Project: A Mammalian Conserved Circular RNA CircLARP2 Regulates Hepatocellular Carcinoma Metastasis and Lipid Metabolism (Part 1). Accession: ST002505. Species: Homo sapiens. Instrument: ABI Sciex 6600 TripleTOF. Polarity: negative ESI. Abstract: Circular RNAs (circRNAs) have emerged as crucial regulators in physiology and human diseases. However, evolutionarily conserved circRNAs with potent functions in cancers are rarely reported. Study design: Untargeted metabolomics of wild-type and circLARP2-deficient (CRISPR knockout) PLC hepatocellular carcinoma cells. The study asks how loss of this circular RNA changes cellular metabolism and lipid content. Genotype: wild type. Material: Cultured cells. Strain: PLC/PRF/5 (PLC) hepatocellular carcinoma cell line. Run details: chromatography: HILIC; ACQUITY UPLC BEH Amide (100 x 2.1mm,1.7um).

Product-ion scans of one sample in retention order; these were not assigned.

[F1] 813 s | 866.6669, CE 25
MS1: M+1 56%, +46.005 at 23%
m/z          RA
303.2342     1.00
806.6473     0.17
259.2449     0.04

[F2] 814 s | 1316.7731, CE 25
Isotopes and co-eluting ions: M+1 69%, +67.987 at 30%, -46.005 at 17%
m/z          RA
112.9850     1.00
1134.7919    0.44
179.0564     0.29
161.0454     0.17
221.0668     0.16
810.6824     0.15
89.0238      0.15
1156.7789    0.14
243.0490     0.13
101.0238     0.12
143.0348     0.12
180.9731     0.11
119.0346     0.10
113.0239     0.10
648.6342     0.06
614.9338     0.06
211.2682     0.05
642.6512     0.05

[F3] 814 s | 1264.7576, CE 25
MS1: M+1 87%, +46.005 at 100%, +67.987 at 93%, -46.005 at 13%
m/z          RA
1172.7401    1.00
1134.7938    0.59
126.9040     0.31
848.6426     0.26
161.0449     0.24
1092.5853    0.22
250.1786     0.21
100.0345     0.20
361.9793     0.20
128.9587     0.19
112.0516     0.18
301.1949     0.17

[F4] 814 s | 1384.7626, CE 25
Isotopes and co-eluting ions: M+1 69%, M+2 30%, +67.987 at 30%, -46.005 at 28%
m/z          RA
112.9849     1.00
1134.8014    0.18
1156.7686    0.14
180.9731     0.11
179.0549     0.10
197.8964     0.09
424.1878     0.09
1035.2501    0.09
82.0445      0.09

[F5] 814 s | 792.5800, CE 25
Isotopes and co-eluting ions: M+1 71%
m/z          RA
115.9200     1.00
158.9754     0.70
126.9044     0.34
255.2339     0.28
100.9331     0.16
242.8057     0.09
333.3362     0.08

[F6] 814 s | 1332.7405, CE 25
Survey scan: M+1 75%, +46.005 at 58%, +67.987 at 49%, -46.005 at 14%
m/z          RA
1172.7255    1.00
169.7997     0.71
130.1358     0.70
545.6959     0.69
833.0867     0.68
562.3015     0.67
331.7601     0.63

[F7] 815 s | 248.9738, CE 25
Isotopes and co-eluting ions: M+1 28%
m/z          RA
248.9741     1.00
112.9849     0.64
180.9101     0.03

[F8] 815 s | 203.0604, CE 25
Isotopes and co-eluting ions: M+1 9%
m/z          RA
161.0129     1.00
203.0605     0.24
114.9379     0.09
118.9659     0.09
160.8929     0.06
156.9991     0.06
158.9971     0.04

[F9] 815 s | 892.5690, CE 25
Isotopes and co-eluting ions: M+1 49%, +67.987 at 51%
m/z          RA
309.2809     1.00
756.5960     0.79
329.2494     0.27
281.2505     0.20
337.3141     0.19
824.5965     0.16
464.3190     0.07
305.2481     0.07
832.6567     0.06
112.9858     0.05
425.1349     0.05
534.6949     0.05
223.1882     0.05

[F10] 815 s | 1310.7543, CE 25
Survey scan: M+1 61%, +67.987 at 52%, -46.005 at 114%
m/z          RA
449.5125     1.00
877.0698     0.96
305.0359     0.82
171.1558     0.79
604.9941     0.79
272.8731     0.74
652.7031     0.74
156.1490     0.66
179.8482     0.66

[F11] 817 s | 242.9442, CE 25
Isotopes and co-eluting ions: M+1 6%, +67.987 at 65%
m/z          RA
174.9559     1.00
146.9608     0.26

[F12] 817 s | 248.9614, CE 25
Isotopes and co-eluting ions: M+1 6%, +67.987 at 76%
m/z          RA
112.9849     1.00

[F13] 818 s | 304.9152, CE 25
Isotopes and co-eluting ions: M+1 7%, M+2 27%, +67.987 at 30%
m/z          RA
174.9559     1.00
146.9608     0.16
304.9154     0.04

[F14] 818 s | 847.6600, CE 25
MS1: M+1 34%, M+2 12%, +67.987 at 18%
m/z          RA
787.6568     1.00
281.2496     0.64
282.2528     0.39
253.2175     0.13
168.0432     0.13
338.3158     0.11
337.3121     0.10
254.2204     0.08
78.9582      0.06
309.2796     0.05
310.2837     0.05

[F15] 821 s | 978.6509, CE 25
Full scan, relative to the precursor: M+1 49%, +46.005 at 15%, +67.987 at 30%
m/z          RA
112.9849     1.00
180.9731     0.10
818.6413     0.05

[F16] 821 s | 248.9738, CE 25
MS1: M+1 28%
m/z          RA
248.9740     1.00
112.9850     0.41

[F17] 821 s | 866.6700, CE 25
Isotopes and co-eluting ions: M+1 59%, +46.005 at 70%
m/z          RA
303.2341     1.00
806.6485     0.18
866.6639     0.06
259.2431     0.05

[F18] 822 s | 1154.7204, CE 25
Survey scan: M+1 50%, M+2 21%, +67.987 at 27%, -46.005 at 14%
m/z          RA
112.9849     1.00
972.7335     0.16
180.9730     0.14
174.9557     0.05

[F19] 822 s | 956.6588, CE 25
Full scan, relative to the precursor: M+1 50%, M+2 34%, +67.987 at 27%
m/z          RA
112.9849     1.00
115.9201     0.77
158.9754     0.61
126.9047     0.14
100.9330     0.09
413.8070     0.08
700.8166     0.08
610.2693     0.07
204.7928     0.07
739.2037     0.07

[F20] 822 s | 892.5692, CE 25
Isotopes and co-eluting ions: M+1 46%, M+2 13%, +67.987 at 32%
m/z          RA
281.2484     1.00
756.5987     0.75
329.2490     0.57
337.3140     0.45
309.2821     0.23
832.6569     0.21
473.4070     0.15
833.4813     0.14
338.2766     0.12
177.9929     0.12
824.5909     0.12
363.8028     0.11
134.0915     0.11

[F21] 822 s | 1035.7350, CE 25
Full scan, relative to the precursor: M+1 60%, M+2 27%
m/z          RA
301.9509     1.00
255.6125     0.68
567.3364     0.67
343.6665     0.66
135.5502     0.62

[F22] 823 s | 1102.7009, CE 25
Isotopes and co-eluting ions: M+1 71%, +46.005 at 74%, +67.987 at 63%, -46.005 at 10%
m/z          RA
1010.6872    1.00
1056.6923    0.70
128.9587     0.70
830.6222     0.44
972.7392     0.42
259.0141     0.34
301.9491     0.20
101.0236     0.17
89.0236      0.16
126.9043     0.16
305.0218     0.14
102.9561     0.14
113.0237     0.13
928.5462     0.13
1010.2900    0.12
703.4700     0.12
143.0340     0.12
436.7168     0.11

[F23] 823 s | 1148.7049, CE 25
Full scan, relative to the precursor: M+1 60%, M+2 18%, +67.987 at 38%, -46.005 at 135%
m/z          RA
174.9559     1.00
1010.6852    0.40
146.9608     0.39
1056.6906    0.35
301.8998     0.22
179.0561     0.21
259.0141     0.17
261.0566     0.10
704.5134     0.10

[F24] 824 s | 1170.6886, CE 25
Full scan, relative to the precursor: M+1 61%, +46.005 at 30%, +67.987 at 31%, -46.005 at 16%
m/z          RA
1010.6821    1.00
112.9849     0.64
1078.6763    0.49
1056.6915    0.44
972.7394     0.36
259.0139     0.31
830.6209     0.26
1002.3428    0.16
777.5869     0.15
625.1296     0.15
152.8342     0.15
271.1363     0.14
479.0880     0.14
78.0485      0.14
242.3029     0.14
128.9428     0.13
129.9383     0.13

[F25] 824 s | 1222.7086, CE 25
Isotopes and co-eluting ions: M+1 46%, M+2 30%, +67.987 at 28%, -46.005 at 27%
m/z          RA
112.9850     1.00
180.9733     0.15
649.0703     0.06
774.4982     0.06
95.9677      0.05
701.6506     0.05

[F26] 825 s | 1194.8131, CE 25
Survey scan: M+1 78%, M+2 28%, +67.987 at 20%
m/z          RA
179.0565     1.00
1148.8043    0.89
161.0456     0.87
89.0236      0.75
101.0234     0.71
221.0671     0.60
113.0238     0.40
143.0350     0.39
824.7012     0.38
119.0345     0.29
662.6511     0.28
263.0765     0.18
310.7470     0.17
1132.0232    0.17
1151.1532    0.17
617.5142     0.16

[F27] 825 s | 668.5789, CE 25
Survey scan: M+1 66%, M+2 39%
m/z          RA
369.3389     1.00
412.3773     0.56
415.8705     0.53
444.2684     0.48
240.9705     0.47

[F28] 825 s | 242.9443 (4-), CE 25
m/z          RA
174.9560     1.00
146.9608     0.13

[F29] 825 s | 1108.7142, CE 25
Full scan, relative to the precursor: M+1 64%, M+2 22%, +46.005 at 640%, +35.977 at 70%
m/z          RA
972.7408     1.00
994.7135     0.36
89.0237      0.33
101.0238     0.33
179.0566     0.31
113.0235     0.29
119.0341     0.20
814.6470     0.20
648.6358     0.18
810.6797     0.17
430.4019     0.16
143.0352     0.14
243.0501     0.12
574.0281     0.12
607.3839     0.12
441.4970     0.11
823.1121     0.11
105.9719     0.11

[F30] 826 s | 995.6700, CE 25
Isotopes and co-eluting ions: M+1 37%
m/z          RA
112.9850     1.00
243.0498     0.17
180.9730     0.11
799.6742     0.08
815.6552     0.05
345.0799     0.04

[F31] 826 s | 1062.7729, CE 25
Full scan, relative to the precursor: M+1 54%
m/z          RA
89.0234      1.00
972.7307     0.49
301.8998     0.36
1016.7021    0.22
179.0571     0.20
997.3866     0.18
928.2578     0.16
1042.5020    0.16
145.9158     0.13
177.0437     0.13

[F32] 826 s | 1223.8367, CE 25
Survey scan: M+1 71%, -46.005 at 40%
m/z          RA
112.9849     1.00
301.9530     0.29
821.2946     0.16
190.8331     0.15
221.8119     0.14

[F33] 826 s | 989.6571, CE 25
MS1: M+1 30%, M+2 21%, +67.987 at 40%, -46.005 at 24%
m/z          RA
174.9559     1.00
146.9608     0.24
301.9483     0.04

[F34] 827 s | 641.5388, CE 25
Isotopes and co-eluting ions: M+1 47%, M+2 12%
m/z          RA
99.4787      1.00
199.7735     0.86
503.6308     0.81
151.3410     0.66
240.9662     0.64
90.5500      0.63
111.1167     0.63

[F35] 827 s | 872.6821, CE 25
m/z          RA
367.3596     1.00
785.6097     0.65
503.3531     0.63
152.9954     0.53
281.2498     0.41
279.2335     0.24
78.9581      0.24
521.3617     0.23
812.6654     0.22
417.2420     0.15
335.2994     0.08
307.2657     0.07
96.9687      0.04

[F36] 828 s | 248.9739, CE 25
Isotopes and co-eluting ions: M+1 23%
m/z          RA
248.9740     1.00
112.9849     0.05
108.1173     0.01

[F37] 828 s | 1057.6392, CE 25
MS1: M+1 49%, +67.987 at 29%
m/z          RA
174.9562     1.00
242.9454     0.14
146.9609     0.09
1011.6900    0.07
526.9982     0.05
918.3950     0.05

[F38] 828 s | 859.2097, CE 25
m/z          RA
799.6733     1.00
168.0429     0.17
78.9582      0.05

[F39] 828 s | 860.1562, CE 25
m/z          RA
799.6733     1.00
800.6769     0.52
168.0429     0.35
78.9582      0.13

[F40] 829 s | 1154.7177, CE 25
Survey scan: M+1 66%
m/z          RA
112.9848     1.00
498.2378     0.12
784.6678     0.12
168.1747     0.11

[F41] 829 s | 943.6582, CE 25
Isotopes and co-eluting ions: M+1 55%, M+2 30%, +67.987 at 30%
m/z          RA
799.6732     1.00
128.9594     0.40
168.0423     0.13
282.2538     0.09
163.0660     0.09
522.3007     0.09
202.1831     0.09
375.2557     0.08
128.0348     0.08

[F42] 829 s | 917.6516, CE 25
m/z          RA
102.9562     1.00
282.2534     0.27
281.2501     0.24
857.6755     0.18
799.6690     0.18
283.2555     0.12
366.3475     0.10
367.3498     0.09
481.0759     0.07
585.9048     0.07
234.0833     0.07

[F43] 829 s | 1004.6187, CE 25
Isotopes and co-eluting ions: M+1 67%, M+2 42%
m/z          RA
267.9694     1.00
660.3566     0.26
898.5723     0.19
944.5929     0.15
914.0392     0.14
431.1051     0.14
236.2295     0.13
698.9794     0.12
650.3079     0.12
170.0132     0.12
78.9584      0.10

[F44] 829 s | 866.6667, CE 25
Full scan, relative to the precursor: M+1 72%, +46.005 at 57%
m/z          RA
303.2342     1.00
217.8477     0.23
605.7449     0.18
376.2447     0.18
188.0695     0.17
155.0327     0.16
162.8162     0.15

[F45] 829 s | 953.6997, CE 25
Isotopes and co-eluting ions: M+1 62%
m/z          RA
112.9850     1.00
301.9517     0.21
356.2117     0.09
155.2025     0.08
234.9525     0.07

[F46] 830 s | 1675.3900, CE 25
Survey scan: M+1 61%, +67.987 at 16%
m/z          RA
799.6735     1.00
800.6768     0.96
168.0429     0.13
78.9582      0.10

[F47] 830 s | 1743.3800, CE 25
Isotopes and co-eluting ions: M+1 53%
m/z          RA
112.9850     1.00
800.6764     0.22
799.6741     0.21

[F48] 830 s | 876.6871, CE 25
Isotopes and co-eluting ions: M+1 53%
m/z          RA
799.6676     1.00
876.6743     0.40
826.6981     0.19
234.8779     0.16
728.6015     0.15
168.0433     0.15
699.8196     0.14
240.3030     0.14

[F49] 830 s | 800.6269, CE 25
m/z          RA
168.0429     1.00
78.9582      0.40
169.0465     0.10
122.9848     0.05

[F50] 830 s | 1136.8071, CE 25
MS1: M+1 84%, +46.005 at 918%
m/z          RA
161.0452     1.00
179.0561     1.00
89.0235      0.96
101.0235     0.86
1136.8157    0.73
221.0674     0.72
143.0344     0.62
812.7017     0.40
650.6474     0.38
113.0238     0.37
119.0346     0.33
263.0777     0.24
245.0650     0.12
691.8456     0.11
131.0344     0.10
87.0080      0.10
111.0079     0.10
145.0516     0.10

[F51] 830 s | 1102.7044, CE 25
m/z          RA
310.9110     1.00
769.1843     1.00
810.7047     0.98
776.4510     0.98
638.0330     0.97
301.9920     0.97
682.1536     0.91
664.0327     0.88
571.5026     0.86
509.3689     0.86
128.9588     0.84
102.8749     0.78
95.8857      0.77

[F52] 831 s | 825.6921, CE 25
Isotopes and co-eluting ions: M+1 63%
m/z          RA
825.6891     1.00
168.0429     0.45
78.9582      0.17

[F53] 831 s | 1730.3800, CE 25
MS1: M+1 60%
m/z          RA
799.6710     1.00
800.6770     0.80
281.2500     0.14
168.0429     0.10
907.4493     0.09
1082.1152    0.07
854.6606     0.07
652.9615     0.07
92.8519      0.07
91.2123      0.06
100.4856     0.05

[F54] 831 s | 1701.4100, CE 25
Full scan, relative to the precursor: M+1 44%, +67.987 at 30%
m/z          RA
826.6918     1.00
825.6883     0.99
800.6772     0.79
799.6711     0.77
168.0430     0.29
78.9584      0.20
1375.1697    0.15
1075.0532    0.14
84.1905      0.13
191.9156     0.13
198.2613     0.12
85.6169      0.12
107.1070     0.12
95.3553      0.11
92.9391      0.11
100.5008     0.10

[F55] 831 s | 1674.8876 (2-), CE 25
m/z          RA
799.6734     1.00
800.6767     0.49
859.6942     0.05

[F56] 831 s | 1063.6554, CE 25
m/z          RA
112.9850     1.00
400.8984     0.11
334.0153     0.11
410.9514     0.11
126.9353     0.09
271.2016     0.09
174.2007     0.08

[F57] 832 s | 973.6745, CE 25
m/z          RA
89.0236      1.00
158.9775     0.86
101.0237     0.79
113.0237     0.53
179.0560     0.50
119.0342     0.39
161.0451     0.32
649.6355     0.31
130.9832     0.28
115.9201     0.24
143.0347     0.22
811.6842     0.19
793.6785     0.13
131.0351     0.11
648.6370     0.10
97.0290      0.10
85.0288      0.08
114.0272     0.08

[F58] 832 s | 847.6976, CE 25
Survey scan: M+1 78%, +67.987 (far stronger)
m/z          RA
787.6660     1.00
281.2509     0.27
161.8172     0.11
355.6609     0.11
360.7401     0.11

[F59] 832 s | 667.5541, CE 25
m/z          RA
635.3998     1.00
328.7262     0.88
103.1249     0.86
178.1641     0.80

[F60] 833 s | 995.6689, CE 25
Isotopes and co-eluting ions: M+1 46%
m/z          RA
112.9849     1.00
180.9729     0.11
799.6739     0.09

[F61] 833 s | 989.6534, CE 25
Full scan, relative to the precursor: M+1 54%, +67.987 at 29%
m/z          RA
174.9560     1.00
146.9608     0.27

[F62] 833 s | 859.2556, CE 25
m/z          RA
799.6732     1.00
168.0429     0.17
78.9581      0.05

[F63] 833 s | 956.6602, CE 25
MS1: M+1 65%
m/z          RA
112.9848     1.00
865.5569     0.22
192.8869     0.21
103.1368     0.17
299.0232     0.16
704.2723     0.16
327.1647     0.16
166.0523     0.16

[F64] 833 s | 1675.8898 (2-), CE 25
m/z          RA
800.6766     1.00
799.6735     0.85
801.6801     0.24
860.6966     0.06
168.0429     0.06
78.9582      0.04

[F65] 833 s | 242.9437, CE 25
m/z          RA
174.9559     1.00
146.9605     0.25

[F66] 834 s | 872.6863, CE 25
m/z          RA
367.3589     1.00
503.3524     0.64
785.6107     0.63
152.9956     0.51
281.2499     0.37
826.6829     0.35
78.9581      0.25
521.3632     0.22
89.0236      0.20
417.2424     0.15
812.6639     0.14
646.6158     0.14
101.0234     0.13
279.2338     0.12
119.0342     0.11
307.2638     0.08
113.0235     0.08
96.9682      0.06

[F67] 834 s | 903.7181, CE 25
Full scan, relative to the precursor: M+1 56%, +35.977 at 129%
m/z          RA
89.0236      1.00
799.6771     0.62
301.9532     0.22
517.4217     0.14

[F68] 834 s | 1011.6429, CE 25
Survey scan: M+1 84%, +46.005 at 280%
m/z          RA
112.9848     1.00
799.6783     0.37
384.1777     0.18
189.8031     0.17
174.2163     0.17
465.9557     0.16
638.3192     0.16
100.1140     0.15
86.9409      0.14
97.9245      0.13

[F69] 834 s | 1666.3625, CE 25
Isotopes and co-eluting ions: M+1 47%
m/z          RA
799.6741     1.00
800.6752     0.63
801.6832     0.34
168.0432     0.16
78.9585      0.12
1181.2302    0.11
172.4391     0.10
965.0186     0.10
812.5983     0.10
1314.8207    0.09
301.8549     0.09
123.6506     0.08

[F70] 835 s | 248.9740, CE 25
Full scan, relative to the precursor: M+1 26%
m/z          RA
248.9740     1.00
112.9850     0.08
89.8596      0.01

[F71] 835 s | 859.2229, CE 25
m/z          RA
799.6731     1.00
168.0429     0.18
78.9582      0.04

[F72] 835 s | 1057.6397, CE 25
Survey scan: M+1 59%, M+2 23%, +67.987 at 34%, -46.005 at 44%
m/z          RA
174.9559     1.00
242.9444     0.14
146.9608     0.11

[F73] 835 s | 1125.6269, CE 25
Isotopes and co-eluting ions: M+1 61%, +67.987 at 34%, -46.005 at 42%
m/z          RA
174.9561     1.00
242.9442     0.47
311.1715     0.08
1119.5519    0.06
573.3832     0.06
249.7489     0.05
105.0872     0.05

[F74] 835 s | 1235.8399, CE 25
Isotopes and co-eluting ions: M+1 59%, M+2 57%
m/z          RA
1213.2667    1.00
442.3858     0.91
954.1141     0.89
462.0312     0.87
834.1212     0.85
272.7727     0.75
